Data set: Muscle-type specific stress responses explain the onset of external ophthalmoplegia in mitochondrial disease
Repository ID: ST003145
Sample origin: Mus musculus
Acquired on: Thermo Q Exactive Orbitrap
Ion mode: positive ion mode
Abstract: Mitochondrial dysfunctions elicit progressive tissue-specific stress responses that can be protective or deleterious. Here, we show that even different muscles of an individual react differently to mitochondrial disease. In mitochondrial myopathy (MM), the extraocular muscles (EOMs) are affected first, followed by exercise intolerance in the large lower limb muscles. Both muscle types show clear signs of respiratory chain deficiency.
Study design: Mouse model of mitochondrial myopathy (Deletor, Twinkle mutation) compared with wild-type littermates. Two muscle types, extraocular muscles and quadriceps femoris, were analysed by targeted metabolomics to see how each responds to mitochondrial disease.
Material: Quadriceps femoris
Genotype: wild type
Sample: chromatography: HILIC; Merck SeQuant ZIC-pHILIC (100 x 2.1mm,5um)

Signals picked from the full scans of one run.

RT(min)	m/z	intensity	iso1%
8.78	98.926	3.2e5	-
8.78	112.087	2.2e5	-
8.78	234.134	2.2e5	-
8.80	438.788	2.1e6	-
8.80	177.879	1.6e6	-
8.80	540.743	6.5e5	-
8.80	395.905	5.2e5	-
8.80	55.054	3.3e5	-
8.80	459.904	2.9e5	-
8.82	478.742	1.6e6	-
8.82	140.918	4.1e5	-
8.82	280.828	3.8e5	-
8.84	416.742	1.2e6	-
8.84	318.784	8.9e5	-
8.84	738.657	6.3e5	-
8.84	676.656	5.8e5	-
8.86	414.744	2.5e6	-
8.86	538.745	1.6e6	-
8.86	340.830	1.2e6	-
8.86	440.787	8.7e5	-
8.86	578.699	6.6e5	-
8.88	160.187	2.6e6	-
8.88	200.068	1.7e6	-
8.88	55.054	1.6e6	-
8.88	160.121	1.5e6	-
8.88	162.332	1.1e6	-
8.88	176.868	9.5e5	-
8.88	85.028	7.9e5	-
8.88	91.687	3.7e5	-
8.90	236.838	7.1e5	-
8.90	160.349	6.6e5	-
8.90	386.090	4.6e5	-
8.92	162.169	2.0e6	-
8.92	102.091	9.3e5	-
8.92	161.892	8.1e5	-
8.92	159.917	7.4e5	-
8.92	178.951	6.4e5	-
8.94	178.880	1.1e6	-
8.94	161.894	7.9e5	-
8.94	162.334	7.0e5	-
8.94	87.044	6.8e5	-
8.94	452.700	6.0e5	-
8.94	160.351	4.3e5	-
8.95	412.765	8.1e5	-
8.95	59.049	7.9e5	-
8.95	159.919	6.0e5	-
8.95	163.141	4.9e5	-
8.95	178.107	4.4e5	-
8.97	352.762	1.7e6	-
8.97	552.675	6.6e5	-
8.97	414.762	5.9e5	-
8.97	514.719	5.7e5	-
8.99	350.764	2.3e6	-
8.99	450.721	1.4e6	-
8.99	550.677	6.9e5	-
8.99	612.678	6.2e5	-
8.99	354.760	6.0e5	-
8.99	392.715	4.2e5	-
9.01	306.774	2.0e6	-
9.01	308.772	1.6e6	-
9.01	512.721	6.5e5	-
9.01	240.108	5.3e5	-
9.01	261.037	4.8e5	-
9.03	348.134	1.3e6	-
9.03	390.718	9.8e5	-
9.03	650.632	2.3e5	-
9.05	291.192	6.2e5	-
9.05	251.019	6.1e5	-
9.05	219.027	4.0e5	-
9.05	486.697	3.8e5	-
9.05	500.627	3.4e5	-
9.05	282.903	2.8e5	-
9.05	464.650	2.3e5	-
9.05	214.850	2.0e5	-
9.05	624.609	1.4e5	-
9.07	213.064	1.6e6	-
9.07	132.102	1.4e6	-
9.07	426.694	9.0e5	-
9.07	144.102	8.5e5	-
9.07	312.808	8.1e5	-
9.07	247.058	6.2e5	-
9.07	314.806	4.9e5	-
9.07	285.014	3.3e5	-
9.07	526.650	3.2e5	-
9.07	322.970	3.0e5	-
9.07	158.154	3.0e5	-
9.07	172.116	2.8e5	-
9.07	318.880	2.5e5	-
9.07	322.720	2.3e5	-
9.07	115.070	1.7e5	-
9.07	289.141	1.5e5	-
9.07	234.134	1.3e5	-
9.09	424.697	7.4e5	-
9.09	328.735	7.2e5	-
9.09	386.741	5.1e5	-
9.09	488.694	4.6e5	-
9.09	394.654	4.5e5	-
9.09	462.670	4.1e5	-
9.09	344.091	3.3e5	-
9.09	384.702	3.3e5	-
9.09	360.717	2.7e5	-
9.09	438.644	2.0e5	-
9.09	534.606	1.8e5	-
9.09	598.585	1.4e5	-
9.11	324.741	1.8e6	-
9.11	398.673	8.1e5	-
9.11	380.707	7.3e5	-
9.11	382.704	7.1e5	-
9.11	288.782	6.0e5	-
9.11	388.738	5.3e5	-
9.11	341.146	5.0e5	-
9.11	312.167	3.0e5	-
9.11	404.665	2.7e5	-
9.11	462.652	2.4e5	-
9.11	364.712	2.4e5	-
9.11	464.668	2.1e5	-
9.11	502.624	2.0e5	-
9.11	313.151	1.9e5	-
9.11	490.692	1.8e5	-
9.11	248.787	1.7e5	-
9.11	528.648	1.3e5	-
9.13	116.891	1.9e6	-
9.13	318.725	1.8e6	-
9.13	326.738	1.8e6	-
9.13	82.053	1.7e6	-
9.13	264.756	1.7e6	-
9.13	59.061	1.5e6	-
9.13	190.823	1.2e6	-
9.13	246.790	1.2e6	-
9.13	61.040	9.0e5	-
9.13	410.623	7.8e5	-
9.13	222.112	7.7e5	12
9.13	402.668	7.4e5	-
9.13	100.076	7.4e5	-
9.13	194.118	7.3e5	-
9.13	72.081	6.0e5	-
9.13	176.882	5.3e5	-
9.13	239.139	5.2e5	-
9.13	266.753	4.7e5	-
9.13	172.858	4.7e5	-
9.13	212.852	4.3e5	-
9.13	428.692	4.2e5	-
9.13	202.180	4.1e5	-
9.13	390.660	4.0e5	-
9.13	562.627	3.8e5	-
9.13	362.714	3.7e5	-
9.13	70.065	3.7e5	-
9.13	486.553	3.6e5	-
9.13	88.076	3.6e5	-
9.13	484.556	3.4e5	-
9.13	276.048	3.1e5	-
9.13	116.107	3.0e5	-
9.13	277.095	2.8e5	-
9.13	560.630	2.7e5	-
9.13	189.598	2.6e5	-
9.13	564.624	2.5e5	-
9.13	220.082	2.2e5	-
9.13	160.097	2.1e5	-
9.13	136.062	2.0e5	-
9.13	662.582	1.8e5	-
9.13	117.102	1.8e5	-
9.13	456.637	1.7e5	-
9.13	283.159	1.6e5	-
9.13	196.170	1.6e5	-
9.13	112.087	1.5e5	-
9.13	472.605	1.5e5	-
9.13	114.091	1.5e5	-
9.13	558.488	1.5e5	-
9.13	482.558	1.4e5	-
9.13	186.185	1.3e5	-
9.13	111.092	1.3e5	-
9.13	514.575	1.3e5	-
9.13	174.896	1.3e5	-
9.13	115.123	1.2e5	-
9.13	660.586	1.2e5	-
9.13	423.085	1.2e5	-
9.13	89.071	1.2e5	-
9.13	574.559	1.1e5	-
9.13	638.557	1.1e5	-
9.13	101.071	1.0e5	-
9.13	214.099	1.0e5	-
9.13	478.597	9.6e4	-
9.15	336.691	2.4e6	-
9.15	338.688	1.6e6	-
9.15	316.727	1.5e6	-
9.15	334.693	1.4e6	-
9.15	400.670	1.2e6	-
9.15	320.722	9.5e5	-
9.15	156.587	7.0e5	-
9.15	412.620	6.9e5	-
9.15	392.657	6.6e5	-
9.15	148.097	6.4e5	-
9.15	286.785	6.4e5	-
9.15	340.685	6.4e5	-
9.15	408.626	4.4e5	-
9.15	81.988	3.9e5	-
9.15	132.077	3.8e5	-
9.15	414.618	3.5e5	-
9.15	474.603	2.9e5	-
9.15	436.647	2.7e5	-
